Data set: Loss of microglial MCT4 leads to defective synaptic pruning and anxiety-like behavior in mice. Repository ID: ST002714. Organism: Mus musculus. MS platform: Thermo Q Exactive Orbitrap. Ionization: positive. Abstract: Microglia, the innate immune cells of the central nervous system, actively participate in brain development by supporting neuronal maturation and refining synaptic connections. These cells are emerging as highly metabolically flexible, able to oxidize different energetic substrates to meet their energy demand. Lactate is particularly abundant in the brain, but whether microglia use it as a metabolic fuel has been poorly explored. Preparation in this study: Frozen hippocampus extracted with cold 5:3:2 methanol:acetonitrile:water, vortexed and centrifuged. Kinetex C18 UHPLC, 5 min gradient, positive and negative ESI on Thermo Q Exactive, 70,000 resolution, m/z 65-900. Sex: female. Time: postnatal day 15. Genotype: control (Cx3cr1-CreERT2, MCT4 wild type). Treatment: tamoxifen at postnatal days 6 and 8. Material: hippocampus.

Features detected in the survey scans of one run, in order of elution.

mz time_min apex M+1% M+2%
79.498 4.29 3.6e4 - -
125.972 4.30 3.8e4 - -
114.961 4.30 3.6e4 - -
115.964 4.31 2.9e5 - -
201.976 4.31 4.1e4 - -
142.991 4.31 3.8e4 - -
132.066 4.31 3.2e4 - -
179.991 4.31 3.1e4 - -
234.944 4.32 3.6e4 - -
115.964 4.32 2.9e5 - -
273.955 4.32 3.3e4 - -
126.990 4.33 9.7e4 - -
250.954 4.33 4.9e4 - -
139.497 4.33 4.5e4 - -
306.893 4.33 4.0e4 - -
116.107 4.33 3.9e4 - -
258.886 4.33 3.8e4 - -
167.020 4.33 3.4e4 - -
113.960 4.33 7.4e4 - -
245.945 4.34 3.6e4 - -
141.051 4.34 3.4e4 - -
217.957 4.34 5.4e4 - -
165.994 4.34 3.3e4 - -
98.995 4.34 2.8e4 - -
110.017 4.35 1.3e5 - -
113.968 4.35 5.8e4 - -
130.492 4.35 4.6e4 - -
199.998 4.35 3.9e4 - -
154.985 4.36 1.3e5 - -
90.009 4.36 1.3e5 - -
315.880 4.36 6.1e4 - -
146.165 4.36 3.9e4 - -
83.038 4.36 3.2e4 - -
113.960 4.36 9.8e4 - -
177.958 4.36 8.0e4 - -
112.520 4.36 6.6e4 - -
237.938 4.37 3.6e4 - -
153.139 4.37 3.5e4 - -
391.284 4.37 3.6e4 - -
114.017 4.37 3.4e4 - -
188.979 4.37 3.2e4 - -
100.014 4.38 5.2e4 - -
145.930 4.38 3.8e4 - -
70.065 4.38 3.7e4 - -
122.097 4.38 3.6e4 - -
151.112 4.38 3.4e4 - -
141.953 4.38 3.2e4 - -
183.982 4.38 3.1e4 - -
173.079 4.38 2.9e4 - -
126.990 4.39 8.6e4 - -
182.977 4.39 7.1e4 - -
112.520 4.39 4.8e4 - -
353.835 4.39 4.3e4 - -
212.945 4.39 4.3e4 - -
119.957 4.39 3.4e4 - -
269.921 4.39 3.4e4 - -
165.994 4.39 3.0e4 - -
83.063 4.40 7.6e4 - -
183.986 4.40 6.5e4 - -
153.956 4.40 3.1e4 - -
90.008 4.40 1.0e5 - -
131.082 4.40 3.6e4 - -
115.964 4.41 2.3e5 - -
126.990 4.41 8.6e4 - -
112.520 4.41 4.7e4 - -
89.008 4.42 3.5e4 - -
79.498 4.42 2.7e4 - -
98.961 4.44 3.1e4 - -
85.028 4.44 4.1e4 - -
154.486 4.44 3.6e4 - -
163.965 4.44 2.6e4 - -
115.964 4.45 3.0e5 - -
113.968 4.45 7.8e4 - -
107.517 4.45 6.0e4 - -
90.529 4.45 5.8e4 - -
177.976 4.45 3.0e4 - -
131.980 4.45 2.6e4 - -
118.050 4.45 2.5e4 - -
236.957 4.45 3.4e4 - -
187.134 4.45 2.7e4 - -
111.522 4.46 1.0e5 - -
290.913 4.46 4.3e4 - -
124.051 4.46 3.7e4 - -
195.100 4.46 2.4e4 - -
99.959 4.47 2.7e4 - -
172.996 4.48 4.2e4 - -
69.070 4.48 2.8e4 - -
186.993 4.48 4.2e4 - -
179.991 4.48 2.8e4 - -
391.284 4.49 3.4e4 - -
83.536 4.49 4.2e4 - -
236.957 4.49 3.6e4 - -
109.515 4.49 3.5e4 - -
98.060 4.49 3.5e4 - -
273.955 4.49 3.3e4 - -
199.998 4.49 3.1e4 - -
90.009 4.50 9.8e4 - -
182.977 4.50 5.9e4 - -
388.844 4.50 4.0e4 - -
201.972 4.50 3.2e4 - -
237.908 4.50 2.8e4 - -
98.515 4.51 7.5e4 - -
182.977 4.51 6.8e4 - -
172.997 4.51 4.8e4 - -
417.847 4.51 4.2e4 - -
163.965 4.51 3.5e4 - -
93.016 4.51 3.2e4 - -
190.004 4.51 3.2e4 - -
131.980 4.51 2.9e4 - -
138.055 4.51 2.9e4 - -
135.117 4.51 2.8e4 - -
281.905 4.51 2.5e4 - -
126.990 4.51 1.1e5 - -
154.997 4.51 8.9e4 - -
154.984 4.51 7.2e4 - -
285.894 4.51 4.1e4 - -
269.921 4.51 3.7e4 - -
404.816 4.51 3.6e4 - -
132.004 4.51 3.2e4 - -
151.112 4.51 3.0e4 - -
158.013 4.51 3.0e4 - -
89.940 4.51 2.5e4 - -
347.818 4.52 3.2e4 - -
173.981 4.53 3.8e4 - -
212.000 4.53 3.4e4 - -
129.952 4.53 3.1e4 - -
149.961 4.53 4.1e4 - -
89.071 4.54 3.2e4 - -
87.092 4.54 2.8e4 - -
212.945 4.55 4.3e4 - -
382.837 4.55 4.0e4 - -
227.128 4.55 3.5e4 - -
151.112 4.55 3.5e4 - -
144.066 4.55 3.2e4 - -
130.509 4.55 3.0e4 - -
149.953 4.55 3.0e4 - -
294.000 4.55 2.8e4 - -
269.247 4.55 2.7e4 - -
187.134 4.55 3.5e4 - -
162.034 4.55 3.4e4 - -
69.070 4.55 3.3e4 - -
165.091 4.55 2.8e4 - -
106.992 4.55 2.7e4 - -
119.086 4.55 2.6e4 - -
154.942 4.56 2.3e4 - -
391.284 4.56 3.2e4 - -
112.076 4.58 2.7e4 - -
130.050 4.58 2.6e4 - -
265.903 4.58 4.5e4 - -
136.112 4.58 2.5e4 - -
404.816 4.58 2.5e4 - -
100.033 4.59 1.9e5 - -
183.986 4.59 6.8e4 - -
85.028 4.59 3.3e4 - -
71.049 4.59 2.4e4 - -
126.990 4.59 8.4e4 - -
100.024 4.59 3.5e4 - -
125.973 4.59 3.0e4 - -
158.154 4.59 2.7e4 - -
269.921 4.60 4.3e4 - -
112.520 4.60 3.9e4 - -
273.955 4.60 3.9e4 - -
158.012 4.60 3.4e4 - -
197.154 4.60 3.4e4 - -
130.978 4.60 3.2e4 - -
290.913 4.60 3.2e4 - -
177.975 4.60 3.0e4 - -
195.101 4.60 2.8e4 - -
182.996 4.60 2.7e4 - -
119.001 4.60 2.6e4 - -
159.966 4.60 1.2e5 - -
132.066 4.60 3.2e4 - -
142.991 4.60 3.0e4 - -
159.976 4.60 2.7e4 - -
182.978 4.61 4.2e4 - -
118.978 4.61 2.7e4 - -
354.875 4.61 2.6e4 - -
125.082 4.62 3.5e4 - -
113.096 4.62 3.1e4 - -
114.074 4.63 2.6e4 - -
67.510 4.63 2.5e4 - -
83.038 4.63 3.2e4 - -
109.515 4.63 3.1e4 - -
101.509 4.64 4.2e4 - -
129.066 4.64 2.3e4 - -
83.086 4.65 2.7e4 - -
188.979 4.65 3.2e4 - -
89.071 4.65 3.0e4 - -
98.071 4.65 2.9e4 - -
124.051 4.65 2.7e4 - -
163.115 4.65 2.6e4 - -
137.060 4.65 2.5e4 - -
115.050 4.65 2.4e4 - -
226.016 4.65 2.3e4 - -
209.079 4.65 2.3e4 - -
181.951 4.66 3.5e4 - -
130.050 4.66 2.7e4 - -
158.081 4.66 2.6e4 - -
212.001 4.66 2.6e4 - -
129.953 4.66 2.2e4 - -
138.055 4.66 2.9e4 - -
88.953 4.68 3.0e4 - -
111.044 4.68 2.8e4 - -
99.959 4.68 2.4e4 - -
356.909 4.68 2.4e4 - -
115.964 4.68 2.2e5 - -
126.990 4.68 1.1e5 - -
159.966 4.68 8.8e4 - -
198.977 4.68 3.3e4 - -
315.942 4.68 3.2e4 - -
237.908 4.68 3.1e4 - -
158.955 4.68 3.0e4 - -
388.844 4.68 2.8e4 - -
199.015 4.68 2.4e4 - -
182.977 4.69 7.8e4 - -
353.835 4.69 4.2e4 - -
211.169 4.69 3.9e4 - -
70.065 4.69 3.8e4 - -
107.529 4.69 3.7e4 - -
144.066 4.69 3.6e4 - -
269.921 4.69 3.4e4 - -
190.003 4.69 3.2e4 - -
124.087 4.69 3.2e4 - -
145.990 4.69 3.2e4 - -
162.034 4.69 3.1e4 - -
350.893 4.69 3.1e4 - -
158.154 4.69 2.8e4 - -
106.963 4.69 2.8e4 - -
281.904 4.69 2.4e4 - -
118.978 4.70 3.5e4 - -
151.112 4.70 3.5e4 - -
182.996 4.70 3.3e4 - -
165.091 4.70 3.2e4 - -
126.990 4.71 8.8e4 - -
186.930 4.71 3.0e4 - -
199.076 4.71 3.0e4 - -
154.942 4.71 2.4e4 - -
123.044 4.71 2.2e4 - -
159.966 4.72 1.2e5 - -
183.986 4.72 7.8e4 - -
110.017 4.72 5.2e4 - -
323.888 4.72 4.6e4 - -
213.923 4.72 3.6e4 - -
326.920 4.72 3.3e4 - -
227.164 4.72 3.2e4 - -
434.852 4.72 3.1e4 - -
286.855 4.72 2.8e4 - -
131.969 4.72 2.7e4 - -
153.033 4.72 2.4e4 - -
79.498 4.72 2.4e4 - -
87.092 4.72 3.1e4 - -
138.991 4.72 3.1e4 - -
106.992 4.72 2.9e4 - -
110.024 4.73 5.0e4 - -
141.965 4.73 4.0e4 - -
209.154 4.73 3.2e4 - -
142.027 4.73 3.1e4 - -
129.066 4.73 3.0e4 - -
186.993 4.73 2.8e4 - -
140.022 4.73 2.7e4 - -
126.028 4.73 2.6e4 - -
152.071 4.73 2.5e4 - -
104.107 4.75 5.5e4 - -
126.990 4.75 8.7e4 - -
162.034 4.75 2.9e4 - -
90.008 4.76 8.5e4 - -
141.965 4.76 3.5e4 - -
145.930 4.76 2.9e4 - -
103.956 4.76 2.8e4 - -
173.979 4.76 2.6e4 - -
119.001 4.76 3.7e4 - -
112.956 4.76 3.4e4 - -
172.953 4.77 3.6e4 - -
143.963 4.77 2.4e4 - -
227.128 4.77 3.2e4 - -
197.118 4.77 3.2e4 - -
227.164 4.77 3.2e4 - -
269.921 4.77 3.2e4 - -
116.107 4.77 2.8e4 - -
74.975 4.77 2.3e4 - -
184.990 4.78 2.8e4 - -
98.961 4.78 2.3e4 - -
125.964 4.79 3.4e4 - -
146.165 4.79 2.6e4 - -
339.860 4.79 2.9e4 - -
90.008 4.80 7.1e4 - -
135.117 4.80 2.9e4 - -
142.991 4.80 3.8e4 - -
353.835 4.80 3.7e4 - -
125.003 4.80 3.6e4 - -
234.928 4.80 3.0e4 - -
115.964 4.81 2.2e5 - -
126.990 4.81 9.0e4 - -
199.076 4.81 3.2e4 - -
89.071 4.81 3.0e4 - -
136.112 4.81 3.0e4 - -
225.132 4.81 3.0e4 - -
307.891 4.81 2.6e4 - -
94.546 4.81 2.5e4 - -
182.977 4.82 6.9e4 - -
112.520 4.82 3.2e4 - -
350.892 4.82 3.1e4 - -
123.044 4.82 2.8e4 - -
83.038 4.82 3.5e4 - -
95.044 4.82 3.5e4 - -
154.942 4.82 2.8e4 - -
195.100 4.83 4.1e4 - -
158.154 4.83 2.7e4 - -
103.956 4.84 3.9e4 - -
105.520 4.84 3.4e4 - -
100.024 4.84 3.4e4 - -
162.034 4.84 3.1e4 - -
201.973 4.84 2.8e4 - -
99.513 4.86 4.8e5 - -
172.997 4.86 3.7e4 - -
294.000 4.87 2.3e4 - -
113.968 4.87 8.2e4 - -
110.024 4.87 5.4e4 - -
141.965 4.87 4.2e4 - -
296.971 4.87 4.0e4 - -
226.016 4.87 3.2e4 - -
186.930 4.87 3.1e4 - -
186.993 4.87 2.5e4 - -
110.017 4.88 5.0e4 - -
125.972 4.88 3.5e4 - -
118.978 4.88 3.4e4 - -
129.066 4.88 3.1e4 - -
199.015 4.88 2.8e4 - -
154.984 4.89 6.7e4 - -
213.983 4.89 3.4e4 - -
98.071 4.89 3.0e4 - -
115.968 4.89 2.7e4 - -
99.959 4.89 2.7e4 - -
212.001 4.89 2.5e4 - -
138.055 4.89 2.4e4 - -
104.107 4.90 3.4e4 - -
234.928 4.90 3.0e4 - -
275.938 4.90 2.6e4 - -
126.028 4.90 2.5e4 - -
183.986 4.91 9.1e4 - -
158.081 4.91 2.9e4 - -
269.247 4.91 2.9e4 - -
124.051 4.91 2.8e4 - -
225.132 4.91 2.7e4 - -
126.990 4.91 1.0e5 - -
113.960 4.91 1.0e5 - -
90.009 4.91 9.7e4 - -
182.977 4.91 8.5e4 - -
154.984 4.91 7.4e4 - -
141.953 4.91 5.1e4 - -
372.882 4.91 4.3e4 - -
245.945 4.91 2.9e4 - -
163.115 4.91 2.4e4 - -
288.891 4.91 2.4e4 - -
153.033 4.93 2.9e4 - -
131.070 4.93 2.4e4 - -
105.520 4.94 2.6e4 - -
83.536 4.95 4.0e4 - -
126.990 4.96 9.3e4 - -
90.008 4.96 9.0e4 - -
138.991 4.96 4.0e4 - -
131.969 4.96 3.2e4 - -
108.537 4.96 3.2e4 - -
77.001 4.96 2.9e4 - -
159.976 4.96 2.5e4 - -
138.055 4.97 2.6e4 - -
